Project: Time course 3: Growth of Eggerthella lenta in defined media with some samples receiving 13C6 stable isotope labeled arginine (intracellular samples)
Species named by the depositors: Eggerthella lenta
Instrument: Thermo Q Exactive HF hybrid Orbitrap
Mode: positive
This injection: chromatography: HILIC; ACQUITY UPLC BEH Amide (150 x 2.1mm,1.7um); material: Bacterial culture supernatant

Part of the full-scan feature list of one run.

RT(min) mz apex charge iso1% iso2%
1.03 158.0272 1.8e7 - - -
1.03 145.1701 1.7e7 1 8 -
1.03 116.1071 1.7e7 1 5 -
1.03 72.0809 7.7e6 1 3 -
1.03 114.0915 7.1e6 - - -
1.03 100.1122 6.9e6 - - -
1.03 186.1967 5.2e6 - - -
1.03 246.8625 4.5e6 1 5 8
1.03 74.0943 4.2e6 - - -
1.03 117.1388 2.3e6 - - -
1.03 144.1385 1.8e6 - - -
1.03 199.9755 1.2e6 - - -
1.03 171.1858 1.2e6 - - -
1.03 114.1108 1.2e6 - - -
1.03 73.0762 1.2e6 - - -
1.03 88.0758 1.1e6 - - -
1.03 158.9489 1.0e6 - - -
1.03 70.0652 9.4e5 - - -
1.03 258.8863 6.1e5 - - -
1.03 244.8671 5.5e5 - - -
1.05 141.9588 9.8e7 1 3 3
1.05 287.8891 2.7e7 1 7 8
1.05 97.9689 2.3e7 1 2 -
1.05 113.9638 7.6e6 - - -
1.05 139.9635 6.0e6 - - -
1.05 105.9539 4.4e6 - - -
1.05 285.8938 3.4e6 - - -
1.05 140.9619 3.2e6 - - -
1.05 433.8195 2.5e6 1 16 -
1.05 72.9373 1.9e6 - - -
1.05 359.8190 1.9e6 - - -
1.05 318.7925 1.9e6 1 12 -
1.05 392.7927 1.9e6 1 12 12
1.05 142.9592 1.8e6 - - -
1.05 538.7234 1.6e6 - - -
1.05 95.9735 1.5e6 - - -
1.05 264.8732 1.3e6 - - -
1.05 364.7979 1.2e6 - - -
1.05 98.9614 1.1e6 - - -
1.05 100.9321 1.0e6 - - -
1.05 291.8847 8.1e5 - - -
1.05 464.7230 6.4e5 - - -
1.05 114.9563 5.8e5 - - -
1.05 116.9720 5.7e5 - - -
1.05 112.9559 5.4e5 - - -
1.05 96.9611 4.5e5 - - -
1.05 536.7281 3.9e5 - - -
1.06 159.9694 9.7e6 - - -
1.06 305.8996 4.5e6 - - -
1.06 460.2698 1.6e8 1 29 5
1.06 432.2386 3.0e7 1 27 4
1.06 415.2119 1.5e7 1 25 4
1.06 488.3012 1.1e7 1 31 5
1.06 115.0655 1.8e6 - - -
1.06 98.5121 1.6e6 - - -
1.06 145.9546 1.2e6 - - -
1.06 115.0681 1.2e6 - - -
1.06 515.1369 7.9e5 1 26 -
1.06 91.0543 7.1e5 - - -
1.06 281.1385 6.7e5 - - -
1.06 115.3164 4.8e5 - - -
1.06 473.2652 4.7e5 - - -
1.06 214.0673 4.0e5 - - -
1.07 158.0272 1.3e7 - - -
1.07 228.1962 1.6e6 1 8 -
1.07 273.2537 7.7e5 - - -
1.07 96.9720 4.7e5 - - -
1.07 124.0870 4.3e5 - - -
1.07 405.8243 4.2e5 - - -
1.07 214.1124 3.9e5 - - -
1.08 118.0652 7.0e6 - - -
1.08 214.0995 1.8e6 - - -
1.08 141.9640 4.4e5 - - -
1.08 98.9693 3.9e5 - - -
1.08 214.1803 4.1e5 - - -
1.09 98.5121 2.8e6 - - -
1.10 341.2803 1.2e7 1 21 -
1.10 111.9685 5.0e5 - - -
1.11 144.9823 2.1e8 1 4 45
1.11 103.9557 2.9e7 1 2 -
1.11 121.9663 9.8e6 - - -
1.11 372.2438 5.8e6 1 24 -
1.11 358.2281 5.4e6 1 25 -
1.11 123.9645 4.4e6 - - -
1.11 131.9619 3.6e6 - - -
1.11 145.9794 1.4e6 - - -
1.11 133.9601 1.4e6 - - -
1.11 244.1910 1.3e6 - - -
1.11 89.5069 9.6e5 - - -
1.11 237.2326 6.9e5 - - -
1.11 230.2479 6.7e5 - - -
1.11 147.9775 6.6e5 - - -
1.11 192.0555 4.1e5 - - -
1.12 214.0898 3.8e8 1 11 4
1.12 231.1165 2.0e7 1 10 5
1.12 158.0272 1.8e7 1 6 4
1.12 98.5121 6.8e6 - - -
1.12 132.1021 3.4e6 - - -
1.12 110.0202 2.9e6 - - -
1.12 344.2124 1.7e6 - - -
1.12 181.9885 1.3e6 - - -
1.12 288.2899 1.1e6 1 20 -
1.12 355.0413 9.9e5 1 20 -
1.12 316.3213 8.2e5 - - -
1.12 186.1492 7.7e5 - - -
1.12 124.0871 7.4e5 - - -
1.12 130.1593 6.9e5 - - -
1.12 99.5124 6.8e5 - - -
1.12 163.9908 5.0e5 - - -
1.12 105.0448 4.8e5 - - -
1.12 302.2694 4.7e5 - - -
1.12 97.5145 4.4e5 - - -
1.12 182.9621 4.3e5 - - -
1.12 182.9757 4.1e5 - - -
1.12 111.0204 3.9e5 - - -
1.13 118.0653 9.2e6 1 8 -
1.13 100.0758 2.7e6 - - -
1.13 212.0745 2.5e6 1 9 37
1.13 163.1331 1.6e6 - - -
1.13 210.0588 7.9e5 - - -
1.15 214.1498 4.5e5 - - -
1.15 214.0342 5.7e5 - - -
1.17 72.0809 2.1e6 - - -
1.17 148.1334 5.2e5 - - -
1.17 214.0297 5.0e5 - - -
1.17 214.1442 5.0e5 - - -
1.18 158.0273 1.1e7 - - -
1.18 113.9639 5.4e6 - - -
1.18 214.1089 5.4e5 - - -
1.19 139.1232 7.0e6 - - -
1.19 141.1389 1.4e6 - - -
1.20 74.0965 5.6e7 - - -
1.20 144.9823 4.0e7 - - -
1.20 146.9805 1.8e7 - - -
1.20 86.0965 1.2e6 - - -
1.20 172.9566 6.4e5 - - -
1.20 182.9763 4.9e5 - - -
1.20 90.0551 4.0e5 - - -
1.22 72.0809 2.7e6 - - -
1.22 193.1702 1.2e6 - - -
1.22 70.0653 9.4e5 - - -
1.22 182.1655 5.2e5 - - -
1.22 188.9790 4.1e5 - - -
1.23 182.9854 6.7e7 1 4 11
1.23 141.9588 6.6e7 - - -
1.23 97.9689 1.5e7 - - -
1.23 328.9159 8.9e6 1 9 10
1.23 138.9955 6.9e6 1 4 22
1.23 113.9638 6.5e6 - - -
1.23 167.1545 5.1e6 1 9 -
1.23 98.5121 4.1e6 - - -
1.23 180.9900 3.8e6 - - -
1.23 210.1969 3.4e6 1 13 -
1.23 186.9812 3.0e6 - - -
1.23 139.9881 2.7e6 - - -
1.23 98.0965 2.4e6 - - -
1.23 110.0202 2.0e6 - - -
1.23 359.8191 2.0e6 1 10 -
1.23 113.1075 1.8e6 1 6 -
1.23 318.7925 1.4e6 - - -
1.23 185.1651 1.3e6 1 13 -
1.23 199.9756 1.3e6 - - -
1.23 286.8920 1.1e6 - - -
1.23 326.9205 1.1e6 - - -
1.23 169.1702 9.3e5 1 9 -
1.23 195.1859 8.9e5 1 16 -
1.23 150.1279 8.0e5 1 17 -
1.23 89.5068 7.8e5 - - -
1.23 299.9131 7.3e5 - - -
1.23 157.1338 7.1e5 - - -
1.23 200.9962 6.8e5 - - -
1.23 238.2278 6.5e5 1 14 -
1.23 96.0809 6.4e5 - - -
1.23 464.7232 6.4e5 1 18 20
1.23 124.1123 5.8e5 - - -
1.23 128.9509 5.6e5 - - -
1.23 221.2017 5.5e5 1 20 -
1.23 140.1266 5.5e5 - - -
1.23 142.9913 5.4e5 - - -
1.23 152.1436 5.4e5 - - -
1.23 212.2122 5.2e5 - - -
1.23 143.1545 4.9e5 - - -
1.23 327.9185 4.9e5 - - -
1.23 111.0204 4.7e5 - - -
1.23 137.0002 4.6e5 - - -
1.23 154.9905 4.4e5 - - -
1.23 99.5124 4.3e5 - - -
1.23 158.9490 4.1e5 - - -
1.23 160.9647 4.0e5 - - -
1.24 74.0965 4.9e7 1 4 -
1.24 118.0652 5.4e6 - - -
1.26 113.9638 6.0e6 - - -
1.26 103.9557 3.6e6 - - -
1.29 74.0965 3.8e7 - - -
1.30 72.0809 2.1e6 - - -
1.32 98.0965 1.2e6 - - -
1.33 74.0965 3.7e7 - - -
1.33 103.9557 2.9e6 - - -
1.34 244.1910 1.4e6 - - -
1.35 226.1805 8.2e5 - - -
1.38 212.1649 4.0e5 - - -
1.40 74.0965 3.4e7 - - -
1.40 103.9557 2.6e6 - - -
1.41 141.9588 4.5e7 - - -
1.41 158.0272 8.2e6 - - -
1.41 118.0652 5.3e6 - - -
1.41 113.9638 4.7e6 - - -
1.41 102.1279 1.4e6 - - -
1.42 198.1492 5.0e5 - - -
1.45 103.9557 2.4e6 - - -
1.46 118.0652 5.1e6 - - -
1.46 223.9886 1.2e6 - - -
1.47 74.0965 3.1e7 - - -
1.47 72.0809 1.5e6 - - -
1.48 98.5121 1.6e6 - - -
1.49 184.1335 5.1e5 - - -
1.53 74.0965 2.9e7 - - -
1.53 72.0810 1.3e6 - - -
1.54 77.0389 6.9e5 - - -
1.55 116.0708 9.0e5 - - -
1.60 141.9588 3.9e7 - - -
1.60 97.9689 9.2e6 - - -
1.60 158.0272 6.7e6 - - -
1.60 118.0653 5.0e6 - - -
1.60 113.9639 4.1e6 - - -
1.60 138.9955 4.0e6 1 4 -
1.60 100.0759 2.7e6 - - -
1.60 170.1178 2.3e6 1 12 -
1.60 103.9557 2.1e6 - - -
1.60 188.1285 1.1e6 1 8 7
1.60 77.0390 7.4e5 - - -
1.60 233.1864 5.9e5 - - -
1.63 158.0272 6.6e6 - - -
1.63 75.1000 1.0e6 - - -
1.65 75.0999 1.2e6 - - -
1.67 118.0864 1.4e6 - - -
1.67 98.5122 1.2e6 - - -
1.70 118.0652 4.4e6 - - -
1.70 113.9638 3.8e6 - - -
1.70 75.1004 5.9e5 - - -
1.72 239.1493 4.5e5 1 18 -
1.76 72.0809 1.2e6 - - -
1.77 139.0504 1.1e6 1 6 -
1.77 300.2020 5.7e5 1 14 -
1.77 121.0398 5.5e5 - - -
1.78 158.0272 6.4e6 - - -
1.78 98.5122 1.1e6 - - -
1.80 74.0965 2.2e7 - - -
1.81 103.9557 3.3e6 - - -
1.83 74.0966 1.4e7 - - -
1.84 146.9733 5.4e5 - - -
1.85 144.9823 1.6e8 1 0 46
1.85 103.9557 1.8e7 1 2 45
1.85 145.9856 7.2e6 1 3 45
1.85 121.9663 6.3e6 1 2 45
1.85 131.9619 2.0e6 - - -
1.85 98.5121 1.3e6 - - -
1.85 145.9794 1.1e6 - - -
1.85 372.2437 9.9e5 1 24 -
1.85 133.9601 8.2e5 - - -
1.85 233.9151 6.9e5 - - -
1.85 235.9134 6.1e5 - - -
1.85 147.9776 5.1e5 - - -
1.86 141.9588 3.6e7 - - -
1.86 113.9638 3.6e6 - - -
1.87 118.0652 4.5e6 1 1 -
1.93 98.5122 1.3e6 - - -
1.94 105.9539 2.7e6 - - -
1.95 146.9805 2.4e7 - - -
1.96 358.2282 1.3e6 1 26 -
1.99 100.0759 2.6e6 1 7 -
1.99 105.9539 2.3e6 - - -
2.02 118.0653 4.5e6 - - -
2.02 113.9639 3.2e6 - - -
2.02 121.9663 2.0e6 - - -
2.05 103.9557 4.4e6 - - -
2.06 158.0272 6.3e6 - - -
2.07 118.0653 4.2e6 - - -
2.07 100.0759 2.5e6 - - -
2.07 105.9539 1.9e6 - - -
2.07 158.9489 3.9e5 - - -
2.08 74.0965 1.9e7 - - -
2.08 199.9756 1.1e6 - - -
2.08 299.9131 3.9e5 - - -
2.10 74.0966 1.5e7 1 5 -
2.12 105.9539 1.4e6 - - -
2.12 344.2125 4.8e5 1 23 -
2.14 113.9639 3.0e6 - - -
2.18 118.0654 2.7e6 - - -
2.19 141.9588 2.5e7 - - -
2.23 144.9823 2.9e7 - - -
2.23 146.9805 1.3e7 - - -
2.23 103.9557 3.1e6 - - -
2.23 100.0760 2.4e6 - - -
2.23 98.0966 6.4e5 - - -
2.24 74.0965 1.6e7 - - -
2.27 86.0965 1.0e6 - - -
2.30 158.0272 5.9e6 - - -
2.31 141.9588 2.7e7 - - -
2.31 198.1855 1.3e7 - - -
2.31 118.0653 4.1e6 - - -
2.31 103.9557 2.7e6 - - -
2.31 72.0809 1.0e6 - - -
2.33 158.0272 5.6e6 - - -
2.33 103.9557 2.2e6 - - -
2.34 74.0965 1.5e7 - - -
2.35 288.2900 1.1e6 1 19 -
2.38 75.0999 6.5e5 - - -
2.39 113.9639 3.1e6 - - -
2.41 98.5122 9.8e5 - - -
2.45 131.1626 1.7e6 1 4 -
2.46 130.1592 2.1e7 1 0 -
2.46 158.0272 6.7e6 - - -
2.46 304.2850 1.2e6 1 19 -
2.49 113.9639 3.0e6 - - -
2.49 92.0370 5.2e5 - - -
2.55 74.0965 1.4e7 - - -
2.55 158.0272 6.1e6 - - -
2.55 86.0965 9.6e5 - - -
2.61 244.2637 1.0e6 1 17 -
2.62 103.9559 1.5e6 - - -
2.64 74.0965 1.4e7 1 5 -
2.64 288.2900 9.3e5 1 18 -
2.64 60.0446 5.0e5 - - -
2.65 141.9588 2.5e7 - - -
2.65 98.5122 1.0e6 - - -
2.66 158.0272 5.6e6 - - -
2.66 113.9639 2.7e6 - - -
2.66 61.0399 5.3e5 - - -
2.72 158.0273 6.2e6 - - -
2.73 121.9663 8.9e5 - - -
2.73 72.9373 6.2e5 - - -
2.74 74.0965 1.2e7 - - -
2.74 86.0965 1.0e6 - - -
2.74 244.2638 8.7e5 1 16 -
2.76 74.0966 1.3e7 - - -
2.79 103.9558 1.7e6 - - -
2.81 86.0965 9.1e5 - - -
2.81 72.0809 8.5e5 - - -
2.82 74.0966 1.2e7 - - -
2.82 158.0273 6.0e6 - - -
2.82 77.0390 6.0e5 - - -
2.90 113.9639 2.9e6 - - -
2.93 141.9588 2.3e7 - - -
2.93 103.9557 1.8e6 - - -
2.93 72.0809 8.3e5 - - -
2.94 158.0272 5.6e6 - - -
2.97 74.0965 1.1e7 - - -
3.08 92.0370 5.6e5 - - -
3.10 158.0272 5.7e6 - - -
3.11 113.9639 2.7e6 - - -
3.11 105.9539 7.2e5 - - -
3.12 74.0966 1.0e7 - - -
3.12 103.9557 1.6e6 - - -
3.12 86.0965 9.4e5 - - -
3.12 72.0809 9.3e5 - - -
3.16 301.2853 5.3e5 1 22 -
3.17 158.0272 6.2e6 - - -
3.17 77.0390 7.0e5 - - -
3.20 113.9639 2.4e6 - - -
3.22 74.0965 1.0e7 - - -
3.29 141.9588 2.2e7 - - -
3.29 144.9823 1.4e7 - - -
3.29 146.9805 6.4e6 - - -
3.29 113.9639 2.6e6 - - -
3.29 103.9557 1.5e6 - - -
3.29 72.0809 8.1e5 - - -
3.29 87.0918 5.8e5 - - -
3.33 158.0273 5.4e6 - - -
3.33 113.9639 2.5e6 - - -
3.35 74.0965 1.1e7 - - -
3.35 61.0399 4.1e5 - - -
3.38 158.0272 6.0e6 - - -
3.38 103.9557 1.4e6 - - -
3.42 158.0272 5.8e6 - - -
3.43 132.1021 2.7e6 - - -
3.43 86.0965 9.3e5 - - -
3.44 74.0966 8.4e6 - - -
3.47 158.0272 5.7e6 - - -
3.47 72.0809 8.3e5 - - -
3.58 72.0809 7.9e5 - - -
3.59 74.0965 1.0e7 - - -
3.59 98.5122 7.6e5 - - -
3.61 118.0653 4.2e6 1 1 -
3.61 132.1021 2.9e6 - - -
3.61 103.9557 1.3e6 1 3 -
3.62 141.9588 2.2e7 - - -
3.62 97.9689 4.7e6 - - -
3.62 113.9638 2.4e6 - - -
3.63 158.0272 6.1e6 - - -
3.63 77.0390 5.9e5 - - -
3.68 103.9557 1.3e6 - - -
3.71 72.0809 8.8e5 - - -
3.71 98.5122 7.6e5 - - -
3.75 74.0965 9.9e6 - - -
3.75 142.0864 6.8e5 - - -
3.76 118.0653 4.1e6 - - -
3.76 86.0965 9.7e5 - - -
3.76 77.0390 5.8e5 1 8 -
3.83 118.1228 8.7e5 1 6 -
